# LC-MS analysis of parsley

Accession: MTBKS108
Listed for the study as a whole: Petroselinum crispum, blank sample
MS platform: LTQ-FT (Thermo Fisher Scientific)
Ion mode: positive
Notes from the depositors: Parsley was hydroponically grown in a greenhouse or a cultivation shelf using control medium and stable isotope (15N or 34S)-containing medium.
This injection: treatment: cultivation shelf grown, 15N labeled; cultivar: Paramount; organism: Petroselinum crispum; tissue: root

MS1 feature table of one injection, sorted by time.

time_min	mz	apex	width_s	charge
9.86	666.912	3.6e4	13	-
9.86	605.922	3.6e4	12	-
9.86	528.936	3.6e4	12	-
9.86	388.476	2.9e4	16	-
9.89	610.889	8.9e4	26	-
9.89	395.960	8.0e4	34	-
9.89	633.918	7.1e4	16	-
9.89	624.919	7.0e4	12	-
9.89	553.431	5.3e4	30	2
9.89	682.908	5.3e4	23	-
9.89	481.445	4.1e4	16	-
9.89	595.923	3.9e4	28	-
9.89	492.976	3.7e4	37	-
9.89	652.913	3.4e4	19	-
9.89	671.911	2.7e4	24	-
9.91	566.929	8.2e4	36	-
9.91	425.293	6.6e4	22	-
9.91	460.734	5.8e4	12	-
9.91	957.124	5.7e4	41	-
9.91	490.609	3.7e4	12	-
9.91	747.865	3.3e4	22	-
9.91	493.927	2.8e4	26	-
9.93	567.928	9.3e4	27	-
9.93	625.919	6.9e4	24	-
9.93	359.481	5.4e4	9	-
9.93	458.465	4.7e4	31	2
9.93	449.942	4.3e4	31	-
9.93	468.914	3.7e4	47	-
9.93	164.067	3.1e4	12	-
9.93	632.434	3.0e4	19	-
9.95	642.878	9.2e4	20	-
9.95	582.894	8.7e4	30	-
9.95	452.950	7.2e4	23	-
9.95	490.943	6.3e4	27	-
9.95	629.907	4.5e4	13	-
9.95	654.914	4.2e4	24	-
9.95	459.463	4.2e4	35	-
9.95	516.727	3.7e4	34	-
9.95	697.875	3.6e4	12	-
9.95	355.980	3.3e4	24	-
9.98	481.779	7.7e4	44	-
9.98	460.710	7.5e4	7	-
9.98	611.889	7.2e4	31	-
9.98	667.910	5.2e4	31	2
9.98	633.584	4.5e4	7	-
9.98	243.996	3.7e4	35	-
9.98	327.446	3.6e4	11	-
9.98	681.906	3.5e4	7	-
9.98	283.026	3.5e4	9	-
9.98	219.984	3.3e4	22	-
10.00	425.273	8.0e4	23	-
10.00	1348.917	7.8e4	44	-
10.00	368.573	6.9e4	22	-
10.00	540.933	6.8e4	38	-
10.00	1118.869	5.6e4	43	-
10.00	1126.897	5.5e4	20	-
10.00	427.950	5.3e4	23	-
10.00	496.908	5.0e4	31	-
10.00	634.583	4.9e4	17	3
10.00	491.608	4.5e4	11	-
10.00	630.436	4.4e4	37	-
10.00	682.575	3.6e4	11	-
10.00	795.887	3.3e4	13	-
10.00	554.899	3.3e4	34	-
10.00	610.421	3.1e4	7	-
10.02	192.061	9.2e4	48	-
10.02	672.245	6.8e4	9	-
10.02	491.930	6.3e4	31	-
10.02	567.429	5.4e4	19	-
10.02	425.267	5.4e4	16	-
10.02	565.930	5.2e4	38	-
10.02	524.903	5.1e4	9	-
10.02	614.257	5.0e4	13	-
10.02	525.904	4.1e4	36	-
10.02	867.846	4.0e4	29	-
10.02	358.483	3.8e4	11	-
10.02	496.941	3.0e4	8	-
10.04	539.932	1.1e5	50	-
10.04	839.164	1.0e5	40	-
10.04	610.889	1.0e5	18	-
10.04	426.953	9.2e4	23	-
10.04	710.905	8.0e4	34	-
10.04	612.886	7.4e4	33	-
10.04	585.892	6.9e4	30	-
10.04	596.924	5.2e4	9	-
10.04	680.909	4.7e4	12	1
10.04	724.868	2.9e4	31	-
10.06	394.907	1.0e5	12	-
10.06	425.283	9.1e4	20	-
10.06	559.451	8.1e4	43	-
10.06	378.996	7.8e4	27	-
10.06	595.925	7.2e4	9	-
10.06	460.725	7.1e4	20	-
10.06	583.895	6.3e4	40	-
10.06	519.963	5.8e4	44	-
10.06	520.213	5.3e4	44	-
10.06	552.931	5.3e4	26	-
10.06	450.224	4.8e4	43	-
10.06	401.939	4.7e4	29	-
10.06	510.940	4.5e4	11	-
10.06	511.937	4.5e4	31	-
10.06	796.888	3.9e4	8	-
10.06	517.594	3.8e4	14	-
10.06	495.940	3.8e4	19	-
10.06	681.878	2.8e4	14	-
10.09	481.135	1.2e5	46	-
10.09	563.835	1.1e5	43	-
10.09	243.997	1.0e5	22	-
10.09	482.102	7.3e4	43	-
10.09	615.793	7.0e4	44	-
10.09	509.940	6.8e4	24	-
10.09	584.891	6.5e4	30	-
10.09	960.960	6.4e4	37	-
10.09	327.985	6.3e4	9	-
10.09	653.913	6.1e4	32	-
10.09	630.935	5.5e4	29	-
10.09	280.993	5.5e4	17	-
10.09	671.910	5.3e4	9	-
10.09	520.088	5.2e4	44	-
10.09	453.947	5.0e4	18	-
10.09	868.842	4.9e4	27	-
10.09	866.848	4.5e4	11	-
10.09	842.110	4.5e4	17	-
10.09	559.886	4.4e4	40	-
10.09	351.001	4.3e4	27	-
10.09	573.945	3.6e4	22	2
10.09	539.605	3.5e4	18	-
10.09	629.937	3.4e4	15	-
10.09	492.930	3.3e4	14	-
10.09	629.909	3.3e4	8	-
10.09	194.059	3.1e4	20	-
10.11	711.904	8.0e4	11	-
10.11	450.506	6.3e4	44	-
10.11	869.844	6.3e4	34	-
10.11	397.957	5.6e4	23	-
10.11	517.346	5.2e4	34	-
10.11	552.433	4.3e4	14	-
10.11	169.045	3.9e4	35	-
10.11	624.420	3.6e4	29	-
10.11	220.729	3.6e4	20	-
10.11	541.929	3.2e4	13	-
10.11	304.969	3.0e4	34	-
10.13	197.040	8.6e4	14	-
10.13	709.906	7.6e4	26	-
10.13	479.851	7.0e4	44	-
10.13	151.035	6.5e4	43	-
10.13	561.634	5.7e4	44	-
10.13	481.944	4.9e4	41	-
10.13	652.916	4.7e4	16	-
10.13	840.848	4.2e4	30	-
10.13	517.469	4.0e4	25	-
10.13	564.277	3.9e4	30	-
10.13	310.975	3.9e4	27	-
10.13	666.912	3.9e4	13	2
10.16	610.567	1.0e5	43	-
10.16	846.072	1.0e5	40	-
10.16	483.722	8.8e4	44	-
10.16	520.715	8.3e4	46	-
10.16	966.121	8.0e4	44	-
10.16	564.720	7.8e4	43	-
10.16	560.759	6.6e4	43	-
10.16	524.903	6.3e4	10	-
10.16	520.339	6.2e4	43	-
10.16	643.879	6.1e4	20	-
10.16	516.232	5.9e4	38	-
10.16	480.171	5.5e4	43	-
10.16	496.441	5.2e4	18	-
10.16	725.871	4.5e4	37	-
10.16	280.993	4.3e4	21	-
10.16	527.073	4.2e4	29	-
10.16	448.260	4.2e4	30	-
10.16	749.424	4.1e4	40	-
10.16	726.864	3.8e4	12	-
10.16	754.861	3.8e4	20	-
10.16	597.922	3.7e4	16	-
10.16	368.567	3.6e4	11	-
10.16	459.965	3.6e4	12	-
10.16	518.963	3.0e4	7	-
10.16	425.960	3.0e4	40	-
10.16	481.445	3.0e4	11	-
10.16	295.968	2.9e4	16	-
10.18	847.068	1.2e5	40	-
10.18	1125.872	1.1e5	31	-
10.18	394.900	1.1e5	8	-
10.18	613.692	1.1e5	47	-
10.18	425.277	1.1e5	6	-
10.18	518.838	1.1e5	43	-
10.18	518.091	9.7e4	44	-
10.18	519.587	9.6e4	44	-
10.18	1105.678	8.9e4	6	-
10.18	368.578	8.9e4	18	-
10.18	460.719	8.8e4	27	-
10.18	1343.880	8.7e4	27	-
10.18	1353.997	8.3e4	31	-
10.18	483.073	7.6e4	31	-
10.18	751.772	7.6e4	40	-
10.18	674.484	7.4e4	34	-
10.18	1129.408	7.3e4	33	-
10.18	841.126	7.1e4	31	-
10.18	480.813	6.6e4	36	-
